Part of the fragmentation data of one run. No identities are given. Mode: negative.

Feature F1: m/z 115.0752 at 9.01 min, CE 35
**++++ above 50% of base peak** 115.075
**+++ 15-50%** 71.013
**++ 4-15%** 73.040; 71.049; 61.927

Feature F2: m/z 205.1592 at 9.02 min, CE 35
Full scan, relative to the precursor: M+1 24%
**++++ above 50% of base peak** 205.159
**+ below 4%** 80.916; 78.918; 166.054; 56.995; 189.128

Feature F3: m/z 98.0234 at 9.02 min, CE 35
**++++ above 50% of base peak** 98.024
**++ 4-15%** 70.029; 66.907
**+ below 4%** 92.884; 95.867

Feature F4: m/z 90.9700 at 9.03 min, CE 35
**++++ above 50% of base peak** 90.970
**+++ 15-50%** 50.002; 74.990
**++ 4-15%** 64.018
**+ below 4%** 65.013; 75.961; 59.966; 59.012; 59.068

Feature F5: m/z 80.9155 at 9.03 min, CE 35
**++++ above 50% of base peak** 80.916

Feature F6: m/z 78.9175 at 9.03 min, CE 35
**++++ above 50% of base peak** 78.918

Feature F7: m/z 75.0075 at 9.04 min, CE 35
**++++ above 50% of base peak** 75.008
**+++ 15-50%** 59.966
**++ 4-15%** 72.992
**+ below 4%** 63.387; 67.849; 60.419; 72.458; 66.051; 64.519

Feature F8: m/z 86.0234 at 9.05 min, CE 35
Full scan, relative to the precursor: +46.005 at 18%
**++++ above 50% of base peak** 86.024
**++ 4-15%** 69.810; 56.458; 77.064; 57.629; 74.712; 51.236

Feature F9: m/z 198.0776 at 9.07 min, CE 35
**++++ above 50% of base peak** 78.918; 80.916
**+++ 15-50%** 171.067
**++ 4-15%** 95.975; 198.078; 157.051; 156.056; 130.040; 65.013; 96.959; 144.056; 106.040; 105.045; 93.033
**+ below 4%** 132.056; 133.051; 61.987; 126.834; 57.025

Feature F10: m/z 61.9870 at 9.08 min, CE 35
**++++ above 50% of base peak** 61.987
**+++ 15-50%** 61.995

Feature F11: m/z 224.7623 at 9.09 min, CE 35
**++++ above 50% of base peak** 224.762
**++ 4-15%** 80.916
**+ below 4%** 78.918; 184.823

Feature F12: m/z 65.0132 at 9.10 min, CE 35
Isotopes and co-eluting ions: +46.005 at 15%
**++++ above 50% of base peak** 65.013
**+ below 4%** 64.005; 64.969

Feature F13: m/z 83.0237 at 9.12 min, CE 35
**++++ above 50% of base peak** 83.024
**+ below 4%** 65.013

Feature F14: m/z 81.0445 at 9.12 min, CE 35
**++++ above 50% of base peak** 80.916

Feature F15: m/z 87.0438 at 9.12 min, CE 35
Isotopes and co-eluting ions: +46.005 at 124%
**++++ above 50% of base peak** 87.044
**++ 4-15%** 54.923; 73.025; 72.926

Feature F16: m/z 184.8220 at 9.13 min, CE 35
**++++ above 50% of base peak** 80.916; 184.822

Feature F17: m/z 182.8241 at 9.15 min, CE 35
**++++ above 50% of base peak** 182.824; 80.916; 78.918
**+ below 4%** 156.056

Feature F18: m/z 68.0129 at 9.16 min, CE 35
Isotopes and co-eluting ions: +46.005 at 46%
**++++ above 50% of base peak** 68.013
**+++ 15-50%** 50.002
**+ below 4%** 65.997; 55.974

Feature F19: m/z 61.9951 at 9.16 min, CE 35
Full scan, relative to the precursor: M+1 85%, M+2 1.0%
**++++ above 50% of base peak** 61.987
**+++ 15-50%** 61.995

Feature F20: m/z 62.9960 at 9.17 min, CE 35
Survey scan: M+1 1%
**++++ above 50% of base peak** 62.996
**+ below 4%** 60.992

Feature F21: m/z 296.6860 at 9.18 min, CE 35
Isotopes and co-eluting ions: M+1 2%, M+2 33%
**++++ above 50% of base peak** 296.687
**+++ 15-50%** 80.916; 78.918
**+ below 4%** 216.367

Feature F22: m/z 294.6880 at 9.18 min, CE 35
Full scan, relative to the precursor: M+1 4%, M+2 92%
**++++ above 50% of base peak** 294.689
**+++ 15-50%** 78.918; 80.916

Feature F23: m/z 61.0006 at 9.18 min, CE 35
**++++ above 50% of base peak** 60.992

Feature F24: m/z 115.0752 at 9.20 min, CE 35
**++++ above 50% of base peak** 115.075
**+++ 15-50%** 73.039
**++ 4-15%** 71.013; 71.049; 99.870; 72.889

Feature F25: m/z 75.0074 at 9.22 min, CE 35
**++++ above 50% of base peak** 75.008
**+++ 15-50%** 59.966

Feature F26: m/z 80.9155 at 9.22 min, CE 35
**++++ above 50% of base peak** 80.916

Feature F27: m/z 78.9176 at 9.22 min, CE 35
**++++ above 50% of base peak** 78.918

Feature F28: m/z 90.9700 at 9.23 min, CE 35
**++++ above 50% of base peak** 90.970
**+++ 15-50%** 50.002; 74.990
**++ 4-15%** 64.018
**+ below 4%** 65.013; 59.966; 75.961; 79.053

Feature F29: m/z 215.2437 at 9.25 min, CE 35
**++++ above 50% of base peak** 66.965; 149.116; 65.957
**+++ 15-50%** 147.100; 144.008; 78.918; 144.000; 142.996
**++ 4-15%** 93.053; 138.039; 92.049; 158.007; 139.042; 159.011; 80.916; 171.019
**+ below 4%** 172.003; 171.102; 64.969; 93.976; 82.040

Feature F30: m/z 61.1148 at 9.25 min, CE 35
**++++ above 50% of base peak** 60.992

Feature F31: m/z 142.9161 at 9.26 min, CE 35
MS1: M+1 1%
**++++ above 50% of base peak** 80.916
**+++ 15-50%** 74.108; 68.099; 68.061

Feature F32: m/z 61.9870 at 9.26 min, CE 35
**++++ above 50% of base peak** 61.987
**+++ 15-50%** 61.995

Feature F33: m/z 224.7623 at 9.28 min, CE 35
**++++ above 50% of base peak** 224.762
**++ 4-15%** 80.916
**+ below 4%** 78.918; 184.822

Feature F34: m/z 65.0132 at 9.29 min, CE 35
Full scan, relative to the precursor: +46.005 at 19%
**++++ above 50% of base peak** 65.013
**+ below 4%** 64.005; 64.969; 63.961

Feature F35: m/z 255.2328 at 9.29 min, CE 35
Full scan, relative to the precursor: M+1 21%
**++++ above 50% of base peak** 255.233
**++ 4-15%** 80.916; 78.918
**+ below 4%** 152.995

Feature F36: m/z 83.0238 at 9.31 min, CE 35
**++++ above 50% of base peak** 83.024
**+ below 4%** 65.013

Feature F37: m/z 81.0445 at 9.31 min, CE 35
**++++ above 50% of base peak** 80.916

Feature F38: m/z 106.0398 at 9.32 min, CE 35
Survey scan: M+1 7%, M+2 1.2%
**++++ above 50% of base peak** 106.040
**+++ 15-50%** 65.013
**++ 4-15%** 64.018
**+ below 4%** 59.995; 103.919; 79.029

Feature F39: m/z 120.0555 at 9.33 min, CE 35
**++++ above 50% of base peak** 120.056
**+++ 15-50%** 80.916
**++ 4-15%** 79.029
**+ below 4%** 65.013; 72.934; 65.997; 69.904; 72.924

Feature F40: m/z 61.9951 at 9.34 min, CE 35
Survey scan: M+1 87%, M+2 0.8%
**++++ above 50% of base peak** 61.987
**+++ 15-50%** 61.995

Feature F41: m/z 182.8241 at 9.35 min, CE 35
**++++ above 50% of base peak** 182.824; 80.916; 78.918

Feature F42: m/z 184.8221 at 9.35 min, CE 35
**++++ above 50% of base peak** 80.916; 184.822
**+ below 4%** 78.918; 110.984

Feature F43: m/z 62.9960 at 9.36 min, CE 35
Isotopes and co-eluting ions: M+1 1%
**++++ above 50% of base peak** 62.996

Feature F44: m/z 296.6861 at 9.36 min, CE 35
**++++ above 50% of base peak** 296.686
**+++ 15-50%** 80.916; 78.918
**+ below 4%** 216.368

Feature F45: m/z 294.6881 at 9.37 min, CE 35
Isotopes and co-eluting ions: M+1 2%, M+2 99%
**++++ above 50% of base peak** 294.689
**+++ 15-50%** 78.918; 80.916
**+ below 4%** 216.302

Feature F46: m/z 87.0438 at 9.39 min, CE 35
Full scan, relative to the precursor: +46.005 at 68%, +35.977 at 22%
**++++ above 50% of base peak** 87.044
**++ 4-15%** 84.939; 74.067

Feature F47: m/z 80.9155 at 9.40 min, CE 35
**++++ above 50% of base peak** 80.916

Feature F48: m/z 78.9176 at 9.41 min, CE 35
**++++ above 50% of base peak** 78.918

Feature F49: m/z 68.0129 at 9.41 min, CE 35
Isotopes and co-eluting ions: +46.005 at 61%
**++++ above 50% of base peak** 68.013
**+++ 15-50%** 50.002
**+ below 4%** 65.997

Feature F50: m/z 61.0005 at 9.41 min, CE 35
**++++ above 50% of base peak** 60.992

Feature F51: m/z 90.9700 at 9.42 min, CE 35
**++++ above 50% of base peak** 90.970
**+++ 15-50%** 74.990
**++ 4-15%** 50.002
**+ below 4%** 64.018; 59.966; 75.961; 65.013; 72.934; 72.978; 72.989; 84.952

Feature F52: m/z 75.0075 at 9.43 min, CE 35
**++++ above 50% of base peak** 75.008
**+++ 15-50%** 59.966
**+ below 4%** 55.043; 61.092

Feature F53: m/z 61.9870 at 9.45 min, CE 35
**++++ above 50% of base peak** 61.987
**+++ 15-50%** 61.995

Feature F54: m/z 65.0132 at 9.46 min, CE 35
**++++ above 50% of base peak** 65.013
**+ below 4%** 64.005; 64.969

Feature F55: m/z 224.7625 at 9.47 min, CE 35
**++++ above 50% of base peak** 224.762
**++ 4-15%** 80.916
**+ below 4%** 78.918; 215.240; 184.822

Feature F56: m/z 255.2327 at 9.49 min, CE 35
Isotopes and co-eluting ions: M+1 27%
**++++ above 50% of base peak** 255.233
**++ 4-15%** 80.916; 78.918
**+ below 4%** 152.995; 221.102; 221.092

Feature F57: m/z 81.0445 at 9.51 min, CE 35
**++++ above 50% of base peak** 80.916

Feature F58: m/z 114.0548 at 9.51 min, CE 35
**++++ above 50% of base peak** 114.055
**+ below 4%** 66.034; 72.008; 86.023; 65.019

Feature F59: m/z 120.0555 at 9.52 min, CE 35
**++++ above 50% of base peak** 120.056
**+++ 15-50%** 80.916
**++ 4-15%** 65.013
**+ below 4%** 79.029; 93.008; 94.992; 93.033; 66.001; 91.936

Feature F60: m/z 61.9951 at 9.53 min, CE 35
**++++ above 50% of base peak** 61.987
**+++ 15-50%** 61.995

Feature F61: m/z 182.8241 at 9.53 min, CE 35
**++++ above 50% of base peak** 182.824; 80.916; 78.918
**+ below 4%** 143.048; 156.056

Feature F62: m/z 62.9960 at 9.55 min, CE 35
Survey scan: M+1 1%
**++++ above 50% of base peak** 62.996

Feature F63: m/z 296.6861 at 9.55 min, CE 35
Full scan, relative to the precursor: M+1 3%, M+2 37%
**++++ above 50% of base peak** 296.686
**+++ 15-50%** 80.916; 78.918

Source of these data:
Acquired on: Q Exactive
Study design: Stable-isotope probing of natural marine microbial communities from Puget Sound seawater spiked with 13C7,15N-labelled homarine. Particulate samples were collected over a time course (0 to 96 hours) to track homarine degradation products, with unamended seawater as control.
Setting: Puget Sound seawater, 8 m depth, summer
Dose: 90 nM
Material: marine particulate matter on filter
Latitude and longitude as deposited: 48.15 N, 123.01 W
Time: 12 hours
Treatment: 13C7,15N-labelled homarine
Method: HILIC negative mode DDA
Study: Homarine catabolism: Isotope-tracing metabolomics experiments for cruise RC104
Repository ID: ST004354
